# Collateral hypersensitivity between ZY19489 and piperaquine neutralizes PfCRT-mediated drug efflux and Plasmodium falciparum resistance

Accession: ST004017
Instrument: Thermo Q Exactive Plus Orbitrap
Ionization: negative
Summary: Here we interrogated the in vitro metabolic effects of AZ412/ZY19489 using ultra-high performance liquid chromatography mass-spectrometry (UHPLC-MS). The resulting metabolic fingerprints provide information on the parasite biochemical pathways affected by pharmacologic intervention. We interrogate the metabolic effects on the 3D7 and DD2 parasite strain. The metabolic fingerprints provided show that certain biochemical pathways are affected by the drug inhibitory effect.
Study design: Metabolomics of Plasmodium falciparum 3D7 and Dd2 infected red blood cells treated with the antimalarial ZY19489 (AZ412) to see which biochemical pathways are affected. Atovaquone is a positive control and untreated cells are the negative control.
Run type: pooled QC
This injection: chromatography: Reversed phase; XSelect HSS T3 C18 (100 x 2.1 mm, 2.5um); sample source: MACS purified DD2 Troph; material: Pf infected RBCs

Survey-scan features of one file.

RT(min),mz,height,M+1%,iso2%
21.51,443.386,6.0e5,25,-
21.51,425.340,4.9e5,26,-
21.51,386.292,3.8e5,22,-
21.51,376.263,3.5e5,20,35
21.51,477.317,1.1e5,-,-
21.51,610.591,8.7e4,43,-
21.51,476.321,6.7e4,-,-
21.51,428.339,6.7e4,-,-
21.52,433.309,5.9e5,24,-
21.52,517.440,2.0e5,31,-
21.52,469.285,1.0e5,-,-
21.54,455.314,2.7e5,24,-
21.54,392.246,1.4e5,-,-
21.54,510.428,1.2e5,-,-
21.54,457.285,7.0e4,-,-
21.54,561.447,6.8e4,-,-
21.55,399.360,3.5e5,23,-
21.55,403.297,1.3e5,-,-
21.56,412.392,9.2e4,-,-
21.57,672.190,2.1e5,36,-
21.57,650.140,1.2e5,36,-
21.57,660.169,1.2e5,48,-
21.57,411.243,6.9e4,-,-
21.58,632.175,5.7e5,40,65
21.58,269.213,4.1e5,17,-
21.58,393.314,3.5e5,25,-
21.58,644.195,1.8e5,35,-
21.58,790.128,1.8e5,42,-
21.58,511.376,1.3e5,30,-
21.58,339.302,1.1e5,-,-
21.58,417.221,8.9e4,-,-
21.58,668.172,8.7e4,41,-
21.58,533.433,7.6e4,-,-
21.58,267.233,7.2e4,-,-
21.58,461.340,6.7e4,-,-
21.59,471.381,5.7e5,27,-
21.59,531.456,2.2e5,30,-
21.59,472.413,1.3e5,-,-
21.59,471.417,1.1e5,-,-
21.59,313.250,8.7e4,-,-
21.59,489.279,6.8e4,-,-
21.60,306.208,4.6e5,21,-
21.60,371.329,1.8e5,23,-
21.60,477.371,8.6e4,-,-
21.62,361.272,9.2e4,-,-
21.62,372.313,7.5e4,-,-
21.63,299.260,4.3e5,18,-
21.63,431.313,3.8e5,22,-
21.63,499.340,1.3e5,36,-
21.63,403.275,1.3e5,-,-
21.63,512.408,1.1e5,-,-
21.63,416.303,9.0e4,-,-
21.64,407.270,1.1e5,-,-
21.64,417.298,7.3e4,-,-
21.64,404.306,2.4e5,-,-
21.64,334.241,1.6e5,-,-
21.64,378.249,1.5e5,-,-
21.64,377.252,8.1e4,-,-
21.64,345.277,7.6e4,-,-
21.65,431.324,8.3e4,-,-
21.66,304.229,3.9e5,21,-
21.66,406.303,6.5e4,-,-
21.67,519.400,4.2e5,27,-
21.67,518.404,2.2e5,-,-
21.67,827.759,6.9e4,51,-
21.68,474.397,3.9e5,-,-
21.68,495.379,3.6e5,21,-
21.68,471.345,1.4e5,28,-
21.69,373.264,1.3e5,-,-
21.69,467.386,1.3e5,27,-
21.69,408.332,6.7e4,-,-
21.69,421.381,6.6e4,-,-
21.70,314.271,9.8e4,-,-
21.70,412.319,9.1e4,-,-
21.71,337.206,4.7e5,17,-
21.71,445.321,1.6e5,-,-
21.71,495.345,1.4e5,27,-
21.71,442.337,6.6e4,-,-
21.72,443.386,3.9e5,25,-
21.72,395.365,2.7e5,24,-
21.72,454.355,2.5e5,25,-
21.73,397.381,3.7e5,26,-
21.73,528.475,3.3e5,32,-
21.73,460.376,3.1e5,25,-
21.73,792.722,8.6e4,48,-
21.73,394.334,8.2e4,-,-
21.73,431.342,6.9e4,-,-
21.74,466.318,1.2e5,-,-
21.74,330.266,8.5e4,-,-
21.74,501.355,6.8e4,-,-
21.75,416.313,9.7e4,-,-
21.76,424.344,4.7e5,27,-
21.76,378.339,1.9e5,27,-
21.76,466.391,1.1e5,-,-
21.76,333.208,6.9e4,-,-
21.77,414.316,3.5e5,-,-
21.77,332.224,1.2e5,-,-
21.77,429.370,1.1e5,-,-
21.77,448.308,1.0e5,-,-
21.78,307.195,5.4e5,16,-
21.78,326.271,2.0e5,21,-
21.78,418.293,1.8e5,-,-
21.78,313.239,9.1e4,-,-
21.78,597.306,8.8e4,-,-
21.78,468.334,7.1e4,-,-
21.78,381.350,6.9e4,-,-
21.79,339.201,6.6e5,21,-
21.79,517.440,5.2e5,29,-
21.79,401.303,3.9e5,22,-
21.79,537.426,1.7e5,20,-
21.79,337.287,1.5e5,23,-
21.80,516.444,1.3e5,-,-
21.80,409.272,7.1e4,-,-
21.81,653.303,1.4e5,37,-
21.81,349.250,1.1e5,-,-
21.81,344.281,8.9e4,-,-
21.81,663.569,8.9e4,-,-
21.81,640.528,6.8e4,-,-
21.82,470.397,4.5e5,29,-
21.82,366.227,1.4e5,-,-
21.82,364.287,1.3e5,-,-
21.82,561.447,1.3e5,30,-
21.82,760.515,1.2e5,-,-
21.82,489.278,1.1e5,38,-
21.82,540.439,1.0e5,32,-
21.82,290.213,7.6e4,-,-
21.82,510.417,6.7e4,-,-
21.83,346.241,4.7e5,17,-
21.83,271.228,4.0e5,17,-
21.83,390.249,2.5e5,19,-
21.83,417.334,1.7e5,25,-
21.83,403.319,1.5e5,-,-
21.83,481.365,1.3e5,24,-
21.83,389.252,1.3e5,-,-
21.83,473.397,1.2e5,-,-
21.83,345.244,1.1e5,-,-
21.83,449.352,7.7e4,-,-
21.83,459.324,7.6e4,-,-
21.83,552.402,7.5e4,-,-
21.83,345.277,7.0e4,-,-
21.84,357.313,2.4e5,27,-
21.84,487.263,9.4e4,-,-
21.85,554.454,1.3e5,33,-
21.86,389.292,3.0e5,23,-
21.86,420.277,2.5e5,27,-
21.86,570.523,7.1e4,-,-
21.87,459.337,1.4e5,-,-
21.87,416.284,1.0e5,-,-
21.87,547.431,7.0e4,-,-
21.88,286.239,4.0e5,16,-
21.88,523.379,3.3e5,-,-
21.88,255.252,3.0e5,-,-
21.88,759.667,1.2e5,59,-
21.88,560.411,1.0e5,-,-
21.88,625.338,8.7e4,-,-
21.89,532.419,4.9e5,-,-
21.89,855.790,4.3e5,49,15
21.89,877.772,1.8e5,55,17
21.89,493.400,1.6e5,31,-
21.89,604.418,7.8e4,-,-
21.89,605.414,7.7e4,-,-
21.90,561.407,1.1e5,-,-
21.90,426.344,9.8e4,-,-
21.91,492.407,2.4e5,26,-
21.91,427.376,1.5e5,38,-
21.91,487.357,9.8e4,30,-
21.91,524.382,9.5e4,-,-
21.91,503.424,7.7e4,-,-
21.91,427.411,7.3e4,-,-
21.91,427.299,7.1e4,-,-
21.92,449.339,1.5e5,28,-
21.92,441.406,1.3e5,33,-
21.92,460.290,1.0e5,-,-
21.92,485.350,7.8e4,46,-
21.93,425.340,4.5e5,-,-
21.94,381.233,2.3e5,17,-
21.94,485.433,1.8e5,36,-
21.94,452.339,9.3e4,-,-
21.94,453.407,8.9e4,-,-
21.94,510.428,7.2e4,-,-
21.95,338.271,3.2e5,19,-
21.95,266.213,2.3e5,17,-
21.95,408.277,1.7e5,24,-
21.95,442.366,1.6e5,24,-
21.95,373.272,1.3e5,-,-
21.95,527.444,1.0e5,31,-
21.96,339.302,2.7e5,21,-
21.96,297.244,1.9e5,19,-
21.97,478.318,1.1e5,-,-
21.97,425.267,8.6e4,-,-
21.97,500.371,8.3e4,-,-
21.99,324.255,1.2e5,-,-
21.99,379.298,9.9e4,-,-
21.99,378.249,7.2e4,-,-
22.00,272.224,5.5e5,16,-
22.00,339.291,1.3e5,25,-
22.00,507.345,9.4e4,29,-
22.00,499.340,8.9e4,-,-
22.02,597.306,2.2e5,30,-
22.03,483.345,4.7e5,25,-
